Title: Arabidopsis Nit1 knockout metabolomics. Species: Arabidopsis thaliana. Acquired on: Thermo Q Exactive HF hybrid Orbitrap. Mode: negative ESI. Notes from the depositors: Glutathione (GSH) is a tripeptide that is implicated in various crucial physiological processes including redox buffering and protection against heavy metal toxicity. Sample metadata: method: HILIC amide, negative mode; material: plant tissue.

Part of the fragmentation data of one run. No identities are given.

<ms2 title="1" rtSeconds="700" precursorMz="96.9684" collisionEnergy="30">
<peak_mz>78.9578 96.9683 79.9562 64.0546</peak_mz>
<rel_int>100.0 17.1 1.4 1.0</rel_int>
</ms2>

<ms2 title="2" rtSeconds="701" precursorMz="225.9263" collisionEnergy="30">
<peak_mz>61.9870 225.9264</peak_mz>
<rel_int>100.0 58.1</rel_int>
</ms2>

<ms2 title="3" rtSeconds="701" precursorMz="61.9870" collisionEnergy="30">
<peak_mz>61.9870</peak_mz>
<rel_int>100.0</rel_int>
</ms2>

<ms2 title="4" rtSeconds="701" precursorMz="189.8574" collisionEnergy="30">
<peak_mz>143.8642 161.8749 61.9870 189.8575 101.9503</peak_mz>
<rel_int>100.0 50.8 15.8 15.6 1.8</rel_int>
</ms2>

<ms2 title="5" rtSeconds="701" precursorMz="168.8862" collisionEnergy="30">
<peak_mz>122.8931 61.9870 122.9144</peak_mz>
<rel_int>100.0 9.0 1.3</rel_int>
</ms2>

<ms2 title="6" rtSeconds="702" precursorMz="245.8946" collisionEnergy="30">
<peak_mz>61.9870 199.9014 245.8945 153.9079 160.9383</peak_mz>
<rel_int>100.0 34.7 34.6 1.2 1.2</rel_int>
</ms2>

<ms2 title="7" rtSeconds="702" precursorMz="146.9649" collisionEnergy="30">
<peak_mz>61.9870 102.9478 58.9576</peak_mz>
<rel_int>100.0 4.1 1.2</rel_int>
</ms2>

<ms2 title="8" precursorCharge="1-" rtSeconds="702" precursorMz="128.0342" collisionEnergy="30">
<peak_mz>128.0342 94.0044 88.8852</peak_mz>
<rel_int>100.0 2.8 2.6</rel_int>
</ms2>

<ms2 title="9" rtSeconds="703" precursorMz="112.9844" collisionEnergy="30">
<peak_mz>57.0332 68.9944</peak_mz>
<rel_int>100.0 93.7</rel_int>
</ms2>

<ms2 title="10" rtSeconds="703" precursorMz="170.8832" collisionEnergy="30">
<peak_mz>124.8901 61.9870 124.8682</peak_mz>
<rel_int>100.0 8.9 1.0</rel_int>
</ms2>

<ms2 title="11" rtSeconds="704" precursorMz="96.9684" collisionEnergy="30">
<peak_mz>78.9578 96.9683</peak_mz>
<rel_int>100.0 14.2</rel_int>
</ms2>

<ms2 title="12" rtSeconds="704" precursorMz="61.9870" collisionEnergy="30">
<peak_mz>61.9870</peak_mz>
<rel_int>100.0</rel_int>
</ms2>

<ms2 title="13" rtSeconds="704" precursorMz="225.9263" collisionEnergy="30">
<peak_mz>61.9870 225.9264</peak_mz>
<rel_int>100.0 61.2</rel_int>
</ms2>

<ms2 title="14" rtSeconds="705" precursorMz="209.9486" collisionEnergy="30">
<peak_mz>61.9870 209.9488 127.8688 78.9750</peak_mz>
<rel_int>100.0 71.3 1.4 1.1</rel_int>
</ms2>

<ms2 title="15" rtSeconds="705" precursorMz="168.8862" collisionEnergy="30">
<peak_mz>122.8931 61.9870 122.9142</peak_mz>
<rel_int>100.0 9.6 1.1</rel_int>
</ms2>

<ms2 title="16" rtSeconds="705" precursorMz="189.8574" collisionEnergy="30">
<peak_mz>143.8642 161.8749 61.9870 189.8575 101.9508</peak_mz>
<rel_int>100.0 52.0 15.4 14.8 1.7</rel_int>
</ms2>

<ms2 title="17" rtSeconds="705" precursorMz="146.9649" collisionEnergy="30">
<peak_mz>61.9870 102.9479 87.9238</peak_mz>
<rel_int>100.0 3.5 1.3</rel_int>
</ms2>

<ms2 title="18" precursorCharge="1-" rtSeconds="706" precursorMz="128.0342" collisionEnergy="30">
<peak_mz>128.0341 82.0286 81.9104 69.9543</peak_mz>
<rel_int>100.0 4.2 3.4 3.1</rel_int>
</ms2>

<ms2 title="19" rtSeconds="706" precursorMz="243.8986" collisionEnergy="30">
<peak_mz>61.9870 197.9061 243.8993 215.9205 103.9191 151.9160 149.9123 105.9240 213.9160 195.9059 105.9171</peak_mz>
<rel_int>100.0 46.3 44.4 12.3 11.3 5.8 5.4 3.5 2.9 2.6 1.9</rel_int>
</ms2>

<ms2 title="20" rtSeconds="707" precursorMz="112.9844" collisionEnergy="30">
<peak_mz>98.9823 66.2751 90.2324 71.8211</peak_mz>
<rel_int>100.0 89.9 89.9 86.7</rel_int>
</ms2>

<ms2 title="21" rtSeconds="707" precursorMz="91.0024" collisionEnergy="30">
<peak_mz>83.7947</peak_mz>
<rel_int>100.0</rel_int>
</ms2>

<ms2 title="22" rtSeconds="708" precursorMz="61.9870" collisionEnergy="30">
<peak_mz>61.9870</peak_mz>
<rel_int>100.0</rel_int>
</ms2>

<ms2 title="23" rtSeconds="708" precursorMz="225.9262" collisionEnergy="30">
<peak_mz>61.9870 225.9264</peak_mz>
<rel_int>100.0 59.4</rel_int>
</ms2>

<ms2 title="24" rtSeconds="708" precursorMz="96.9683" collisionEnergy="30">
<peak_mz>78.9578 96.9683 79.9561 95.0388</peak_mz>
<rel_int>100.0 14.7 1.5 1.1</rel_int>
</ms2>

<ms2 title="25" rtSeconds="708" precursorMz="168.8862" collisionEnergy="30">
<peak_mz>122.8931 61.9870 122.9144 168.8861</peak_mz>
<rel_int>100.0 9.8 1.3 1.0</rel_int>
</ms2>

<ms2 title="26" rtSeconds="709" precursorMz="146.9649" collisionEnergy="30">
<peak_mz>61.9870 102.9473</peak_mz>
<rel_int>100.0 2.2</rel_int>
</ms2>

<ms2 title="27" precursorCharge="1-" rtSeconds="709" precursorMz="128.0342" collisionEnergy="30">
<peak_mz>128.0341 77.7899 109.2544 82.0285</peak_mz>
<rel_int>100.0 2.9 2.9 2.3</rel_int>
</ms2>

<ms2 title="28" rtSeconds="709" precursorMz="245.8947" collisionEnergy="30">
<peak_mz>61.9870 199.9011 245.8949 63.9911 131.0254</peak_mz>
<rel_int>100.0 38.2 32.8 1.4 1.1</rel_int>
</ms2>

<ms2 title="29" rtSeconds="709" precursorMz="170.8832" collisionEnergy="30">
<peak_mz>124.8901 61.9871 122.8931</peak_mz>
<rel_int>100.0 9.7 1.8</rel_int>
</ms2>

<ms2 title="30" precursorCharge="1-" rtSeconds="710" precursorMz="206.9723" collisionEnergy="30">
<peak_mz>162.9819 118.9919 206.9720 160.8654 160.9161 61.9869 161.0440 78.9574 73.0281 75.0017 191.8239 135.0441</peak_mz>
<rel_int>100.0 36.7 30.8 6.3 2.8 2.4 2.1 1.9 1.6 1.5 1.5 1.5</rel_int>
</ms2>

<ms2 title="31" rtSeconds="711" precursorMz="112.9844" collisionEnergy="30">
<peak_mz>60.3934 68.9945 62.4640 71.9659 78.7698 95.1037 76.1703</peak_mz>
<rel_int>100.0 84.8 71.4 71.1 70.2 69.1 68.8</rel_int>
</ms2>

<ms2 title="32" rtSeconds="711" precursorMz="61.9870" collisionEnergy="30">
<peak_mz>61.9870</peak_mz>
<rel_int>100.0</rel_int>
</ms2>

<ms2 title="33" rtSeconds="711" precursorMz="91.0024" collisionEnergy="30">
<peak_mz>64.7602</peak_mz>
<rel_int>100.0</rel_int>
</ms2>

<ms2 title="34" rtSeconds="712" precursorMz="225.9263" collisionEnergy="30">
<peak_mz>61.9870 225.9264</peak_mz>
<rel_int>100.0 63.5</rel_int>
</ms2>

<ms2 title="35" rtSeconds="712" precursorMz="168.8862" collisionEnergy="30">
<peak_mz>122.8930 61.9870</peak_mz>
<rel_int>100.0 9.4</rel_int>
</ms2>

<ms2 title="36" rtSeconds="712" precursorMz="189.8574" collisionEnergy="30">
<peak_mz>143.8642 161.8750 61.9870 189.8575</peak_mz>
<rel_int>100.0 50.3 16.5 14.2</rel_int>
</ms2>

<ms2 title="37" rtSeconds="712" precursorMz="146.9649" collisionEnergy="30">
<peak_mz>61.9870 102.9476</peak_mz>
<rel_int>100.0 3.4</rel_int>
</ms2>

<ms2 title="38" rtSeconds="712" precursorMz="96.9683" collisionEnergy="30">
<peak_mz>78.9578 96.9685 79.9563</peak_mz>
<rel_int>100.0 15.2 2.0</rel_int>
</ms2>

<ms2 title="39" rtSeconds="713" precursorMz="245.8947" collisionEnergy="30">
<peak_mz>61.9870 199.9012 245.8947 63.9911 234.8189</peak_mz>
<rel_int>100.0 40.6 39.9 1.2 1.2</rel_int>
</ms2>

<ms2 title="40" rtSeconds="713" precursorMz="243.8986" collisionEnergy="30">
<peak_mz>61.9870 197.9061 243.8992 215.9201 103.9191 149.9120 151.9151 213.9148 105.9243 105.9168 195.9049</peak_mz>
<rel_int>100.0 45.3 37.1 11.2 8.8 5.6 5.2 3.1 2.9 1.7 1.0</rel_int>
</ms2>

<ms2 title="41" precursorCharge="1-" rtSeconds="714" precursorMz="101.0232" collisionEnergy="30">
<peak_mz>73.0282 101.0233 59.0126 57.0334 62.9240</peak_mz>
<rel_int>100.0 58.8 50.3 9.8 7.8</rel_int>
</ms2>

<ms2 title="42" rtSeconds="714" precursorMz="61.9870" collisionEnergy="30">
<peak_mz>61.9870</peak_mz>
<rel_int>100.0</rel_int>
</ms2>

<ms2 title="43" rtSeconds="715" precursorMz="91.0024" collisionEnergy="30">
<peak_mz>64.2008 77.1533 64.6243</peak_mz>
<rel_int>100.0 95.7 75.2</rel_int>
</ms2>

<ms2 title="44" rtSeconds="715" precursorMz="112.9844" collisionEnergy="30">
<peak_mz>65.3353 68.9944 93.4896 59.9442</peak_mz>
<rel_int>100.0 93.7 79.5 77.2</rel_int>
</ms2>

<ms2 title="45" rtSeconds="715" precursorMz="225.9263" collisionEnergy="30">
<peak_mz>61.9870 225.9264</peak_mz>
<rel_int>100.0 59.7</rel_int>
</ms2>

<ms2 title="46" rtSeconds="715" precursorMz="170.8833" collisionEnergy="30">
<peak_mz>124.8901 61.9870 122.8931 124.8680</peak_mz>
<rel_int>100.0 10.2 1.6 1.0</rel_int>
</ms2>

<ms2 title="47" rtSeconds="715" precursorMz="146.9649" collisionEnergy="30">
<peak_mz>61.9870 102.9477</peak_mz>
<rel_int>100.0 1.9</rel_int>
</ms2>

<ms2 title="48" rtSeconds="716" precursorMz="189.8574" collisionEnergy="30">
<peak_mz>143.8641 161.8749 61.9870 189.8576</peak_mz>
<rel_int>100.0 50.3 16.2 13.2</rel_int>
</ms2>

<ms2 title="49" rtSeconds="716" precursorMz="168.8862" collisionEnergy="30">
<peak_mz>122.8930 61.9870</peak_mz>
<rel_int>100.0 10.3</rel_int>
</ms2>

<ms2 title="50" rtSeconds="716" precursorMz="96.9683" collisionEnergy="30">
<peak_mz>78.9578 96.9684 79.9560 69.9330</peak_mz>
<rel_int>100.0 13.1 1.5 1.3</rel_int>
</ms2>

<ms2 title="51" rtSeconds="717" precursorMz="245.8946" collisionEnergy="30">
<peak_mz>61.9870 199.9014 245.8947 217.9879</peak_mz>
<rel_int>100.0 40.2 37.8 1.8</rel_int>
</ms2>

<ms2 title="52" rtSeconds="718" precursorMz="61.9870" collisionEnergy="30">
<peak_mz>61.9870</peak_mz>
<rel_int>100.0</rel_int>
</ms2>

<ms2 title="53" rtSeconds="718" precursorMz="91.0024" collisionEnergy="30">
<peak_mz>83.9589 50.1711 62.4940 75.1472</peak_mz>
<rel_int>100.0 94.2 89.6 88.0</rel_int>
</ms2>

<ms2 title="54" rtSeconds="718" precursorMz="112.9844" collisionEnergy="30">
<peak_mz>68.9943 68.0494 104.7560 79.2166 95.1634 82.6397 76.1011</peak_mz>
<rel_int>100.0 52.8 50.7 48.8 48.1 45.6 43.7</rel_int>
</ms2>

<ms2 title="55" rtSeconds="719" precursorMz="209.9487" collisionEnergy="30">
<peak_mz>61.9870 209.9487 142.1841 101.9659</peak_mz>
<rel_int>100.0 68.3 1.2 1.2</rel_int>
</ms2>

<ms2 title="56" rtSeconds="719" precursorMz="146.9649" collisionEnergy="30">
<peak_mz>61.9870 102.9475</peak_mz>
<rel_int>100.0 1.6</rel_int>
</ms2>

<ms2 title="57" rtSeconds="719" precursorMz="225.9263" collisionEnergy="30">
<peak_mz>61.9870 225.9264</peak_mz>
<rel_int>100.0 57.6</rel_int>
</ms2>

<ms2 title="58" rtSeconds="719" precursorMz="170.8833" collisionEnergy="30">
<peak_mz>124.8901 61.9871</peak_mz>
<rel_int>100.0 9.5</rel_int>
</ms2>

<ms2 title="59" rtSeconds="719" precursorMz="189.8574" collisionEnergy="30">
<peak_mz>143.8642 161.8749 61.9870 189.8575 101.9504</peak_mz>
<rel_int>100.0 51.0 15.0 14.3 1.4</rel_int>
</ms2>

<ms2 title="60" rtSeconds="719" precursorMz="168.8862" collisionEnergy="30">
<peak_mz>122.8930 61.9870</peak_mz>
<rel_int>100.0 8.8</rel_int>
</ms2>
